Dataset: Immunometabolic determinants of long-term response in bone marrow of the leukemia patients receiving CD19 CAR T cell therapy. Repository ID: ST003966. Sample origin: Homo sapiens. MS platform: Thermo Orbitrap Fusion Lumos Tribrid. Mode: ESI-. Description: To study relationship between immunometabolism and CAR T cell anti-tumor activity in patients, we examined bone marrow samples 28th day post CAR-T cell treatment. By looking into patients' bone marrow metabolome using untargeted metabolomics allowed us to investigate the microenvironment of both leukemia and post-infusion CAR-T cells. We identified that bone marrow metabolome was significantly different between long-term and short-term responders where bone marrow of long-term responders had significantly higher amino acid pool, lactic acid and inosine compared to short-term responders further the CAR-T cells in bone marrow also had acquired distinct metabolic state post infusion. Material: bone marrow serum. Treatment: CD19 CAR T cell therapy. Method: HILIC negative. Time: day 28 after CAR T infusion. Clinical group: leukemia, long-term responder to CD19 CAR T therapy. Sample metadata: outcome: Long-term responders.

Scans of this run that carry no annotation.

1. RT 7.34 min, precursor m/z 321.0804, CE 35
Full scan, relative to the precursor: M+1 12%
59.013  1000; 75.008  15; 141.016  470

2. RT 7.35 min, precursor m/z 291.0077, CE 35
59.013  1000; 127.001  556; 141.016  226; 254.911  10

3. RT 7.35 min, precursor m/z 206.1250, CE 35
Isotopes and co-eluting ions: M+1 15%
41.998  27; 59.013  113; 79.957  15; 124.007  42; 124.121  1000

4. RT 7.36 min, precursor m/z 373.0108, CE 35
59.013  711; 127.001  1000; 141.016  790; 209.003  17

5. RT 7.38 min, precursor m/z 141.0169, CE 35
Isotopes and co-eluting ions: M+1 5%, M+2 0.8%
59.013  1000

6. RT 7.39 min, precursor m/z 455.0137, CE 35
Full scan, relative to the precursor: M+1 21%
59.013  519; 127.001  897; 128.004  14; 141.016  1000; 209.004  51; 223.019  34; 291.007  22

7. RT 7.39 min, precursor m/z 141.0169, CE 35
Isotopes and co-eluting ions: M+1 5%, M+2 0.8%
59.013  1000; 60.017  998

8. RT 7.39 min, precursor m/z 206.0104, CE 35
41.998  33; 59.013  106; 79.957  403; 98.928  10; 107.028  12; 124.007  720; 124.121  1000; 174.030  12

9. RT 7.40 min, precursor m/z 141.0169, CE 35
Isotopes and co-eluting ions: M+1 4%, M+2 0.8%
59.013  1000; 60.017  109; 61.018  968; 81.109  19

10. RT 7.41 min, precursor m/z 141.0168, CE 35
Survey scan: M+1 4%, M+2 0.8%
59.013  981; 60.017  122; 61.018  1000; 70.000  25; 71.013  38; 97.853  26; 114.099  27; 115.011  26; 122.935  26

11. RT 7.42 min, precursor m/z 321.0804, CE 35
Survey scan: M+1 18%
59.013  1000; 141.016  458

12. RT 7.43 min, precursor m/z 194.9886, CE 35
40.019  12; 59.013  410; 68.995  1000; 101.001  143; 112.985  275; 117.001  19

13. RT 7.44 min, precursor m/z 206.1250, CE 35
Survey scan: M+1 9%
41.998  18; 50.925  14; 55.086  14; 59.013  123; 79.957  31; 115.997  12; 116.960  12; 124.007  61; 124.121  1000; 143.151  13

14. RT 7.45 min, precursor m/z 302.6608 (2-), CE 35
71.013  81; 74.024  862; 75.008  345; 85.029  194; 87.008  59; 113.024  105; 293.655  50; 302.660  1000; 412.286  41; 430.297  115

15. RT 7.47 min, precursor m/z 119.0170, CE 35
59.013  1000

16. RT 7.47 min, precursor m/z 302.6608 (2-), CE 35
71.013  118; 74.024  1000; 75.008  411; 85.029  214; 87.008  57; 113.024  125; 178.299  47; 293.655  51; 302.660  985; 430.296  140

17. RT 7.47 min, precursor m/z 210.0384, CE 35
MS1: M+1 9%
59.014  21; 128.035  1000; 196.895  11

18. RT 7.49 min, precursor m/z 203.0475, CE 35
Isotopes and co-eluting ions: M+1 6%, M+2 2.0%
77.054  1000; 102.027  52; 121.044  685; 143.026  14

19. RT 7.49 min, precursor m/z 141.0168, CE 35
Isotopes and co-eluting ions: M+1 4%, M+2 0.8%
59.013  1000

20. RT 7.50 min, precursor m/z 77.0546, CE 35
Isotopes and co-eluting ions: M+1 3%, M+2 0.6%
42.320  11; 43.307  10; 46.869  10; 49.513  11; 50.728  26; 56.140  10; 59.013  764; 65.220  11; 77.054  1000

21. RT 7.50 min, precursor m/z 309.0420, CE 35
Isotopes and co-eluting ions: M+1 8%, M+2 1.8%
77.054  76; 123.003  49; 141.013  20; 143.026  1000; 145.030  14; 240.047  38; 307.029  15; 309.041  78

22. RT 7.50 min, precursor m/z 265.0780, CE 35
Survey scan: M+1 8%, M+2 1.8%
77.054  563; 102.027  52; 121.044  1000; 143.026  10

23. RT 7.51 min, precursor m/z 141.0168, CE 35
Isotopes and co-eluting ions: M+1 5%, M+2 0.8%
59.013  1000; 60.017  1000

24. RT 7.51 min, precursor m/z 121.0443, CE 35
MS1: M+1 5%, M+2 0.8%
40.019  21; 59.013  13; 60.017  15; 61.018  13; 62.021  11; 77.054  354; 78.058  1000; 94.029  16; 103.030  50

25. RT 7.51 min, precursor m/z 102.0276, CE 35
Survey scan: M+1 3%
41.998  1000; 56.025  12; 57.031  13; 59.013  60; 102.027  18

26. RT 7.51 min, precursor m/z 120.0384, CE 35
59.013  964; 60.017  1000; 76.048  65

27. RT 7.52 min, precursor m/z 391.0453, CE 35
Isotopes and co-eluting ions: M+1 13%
59.013  40; 123.003  26; 143.026  1000; 144.029  30; 145.030  49; 225.029  38; 227.033  47; 240.048  98; 307.029  65; 309.042  485

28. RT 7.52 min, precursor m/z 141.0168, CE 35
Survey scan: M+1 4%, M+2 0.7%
41.003  13; 57.034  18; 59.013  1000; 60.017  100; 61.018  997; 71.013  30; 77.054  17; 119.958  13; 133.905  10

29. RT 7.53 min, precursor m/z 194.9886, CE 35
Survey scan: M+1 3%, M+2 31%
40.019  10; 59.013  429; 68.995  1000; 101.002  125; 112.985  216; 117.001  11

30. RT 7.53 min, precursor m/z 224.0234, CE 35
59.013  1000; 60.017  490; 141.016  37; 142.020  77

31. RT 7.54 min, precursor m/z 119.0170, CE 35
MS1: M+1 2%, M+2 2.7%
59.013  1000

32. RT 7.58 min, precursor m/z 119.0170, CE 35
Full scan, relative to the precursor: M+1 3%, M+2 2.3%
59.013  314; 60.017  34; 61.018  281; 77.054  1000; 78.966  10; 102.027  33

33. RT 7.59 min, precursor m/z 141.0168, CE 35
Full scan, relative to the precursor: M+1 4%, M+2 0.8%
59.013  1000

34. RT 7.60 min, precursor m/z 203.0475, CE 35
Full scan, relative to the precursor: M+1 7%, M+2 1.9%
77.054  1000; 102.027  48; 121.044  645; 143.026  15

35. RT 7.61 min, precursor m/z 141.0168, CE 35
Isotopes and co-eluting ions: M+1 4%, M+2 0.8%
59.013  1000; 60.017  1000

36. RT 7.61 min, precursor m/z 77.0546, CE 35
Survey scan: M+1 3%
42.804  12; 49.017  11; 49.147  11; 59.013  1000; 68.459  12; 77.054  149

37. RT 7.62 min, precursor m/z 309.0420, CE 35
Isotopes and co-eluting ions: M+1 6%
51.067  55; 59.013  106; 100.936  55; 133.011  57; 143.026  1000; 152.084  98; 205.024  62; 238.113  55; 298.956  57; 309.042  76

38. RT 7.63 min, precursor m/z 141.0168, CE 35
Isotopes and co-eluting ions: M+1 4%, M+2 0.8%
41.003  23; 43.019  19; 57.034  19; 59.013  971; 60.017  104; 61.018  1000; 71.013  35; 81.962  12; 109.005  14; 137.020  13

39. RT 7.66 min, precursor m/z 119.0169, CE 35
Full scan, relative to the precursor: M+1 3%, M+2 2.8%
59.013  1000

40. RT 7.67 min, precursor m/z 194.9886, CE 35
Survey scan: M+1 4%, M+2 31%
40.019  18; 59.013  418; 68.995  1000; 101.002  139; 112.985  280

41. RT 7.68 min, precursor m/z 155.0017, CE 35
59.013  1000; 72.993  28; 73.029  22; 76.970  14

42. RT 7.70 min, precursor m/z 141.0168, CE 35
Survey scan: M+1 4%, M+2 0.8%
59.013  1000

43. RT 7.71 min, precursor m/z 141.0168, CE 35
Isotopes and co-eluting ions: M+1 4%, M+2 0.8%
59.013  981; 60.017  1000

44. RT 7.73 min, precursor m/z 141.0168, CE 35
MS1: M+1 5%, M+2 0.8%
41.003  23; 42.066  13; 44.998  17; 57.034  17; 59.013  964; 60.017  114; 61.018  1000; 61.988  22; 71.013  31; 104.116  12

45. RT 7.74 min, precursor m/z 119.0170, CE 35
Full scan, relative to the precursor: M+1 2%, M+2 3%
59.013  1000

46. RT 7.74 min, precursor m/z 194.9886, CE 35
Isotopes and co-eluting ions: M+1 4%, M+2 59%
40.019  10; 59.013  445; 68.995  1000; 75.008  13; 101.001  146; 112.985  267

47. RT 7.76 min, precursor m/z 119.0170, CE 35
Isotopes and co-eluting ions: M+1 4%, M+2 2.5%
59.013  1000; 60.017  110; 61.018  950; 77.054  240; 78.966  18; 92.026  28

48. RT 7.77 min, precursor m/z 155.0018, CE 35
59.013  1000; 72.993  19; 73.029  14; 76.970  16

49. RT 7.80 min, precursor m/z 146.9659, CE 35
59.013  29; 61.988  1000; 99.045  10

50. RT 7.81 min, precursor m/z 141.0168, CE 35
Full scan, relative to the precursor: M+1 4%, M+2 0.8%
59.013  1000

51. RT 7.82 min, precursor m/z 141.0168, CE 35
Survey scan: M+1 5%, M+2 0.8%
59.013  1000; 60.017  980

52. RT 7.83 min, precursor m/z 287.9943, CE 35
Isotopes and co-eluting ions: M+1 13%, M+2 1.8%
59.013  1000; 124.121  22; 143.952  27; 203.973  36

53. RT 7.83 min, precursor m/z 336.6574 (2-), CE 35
75.008  163; 85.029  126; 172.957  60; 176.929  55; 194.939  65; 254.906  205; 255.232  76; 336.657  1000; 480.279  55; 498.289  183

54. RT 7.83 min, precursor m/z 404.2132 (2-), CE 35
75.008  189; 85.029  132; 87.009  23; 95.014  31; 113.024  130; 141.016  92; 143.026  23; 178.296  59; 404.212  1000; 633.400  45

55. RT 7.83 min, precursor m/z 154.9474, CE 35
59.013  1000; 72.993  13; 76.970  16; 154.947  16

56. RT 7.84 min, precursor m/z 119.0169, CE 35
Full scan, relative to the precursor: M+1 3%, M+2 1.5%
59.013  1000

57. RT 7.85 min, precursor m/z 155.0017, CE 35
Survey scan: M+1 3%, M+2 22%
59.013  1000; 72.993  14; 76.970  15

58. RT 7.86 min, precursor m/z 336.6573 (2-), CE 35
75.008  180; 79.957  37; 85.029  146; 113.024  53; 254.906  99; 255.232  43; 336.656  1000; 480.278  56; 498.289  202; 499.292  50

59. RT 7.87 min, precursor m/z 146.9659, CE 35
59.013  17; 61.988  1000

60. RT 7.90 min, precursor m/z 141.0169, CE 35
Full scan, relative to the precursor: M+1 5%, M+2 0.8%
59.013  1000
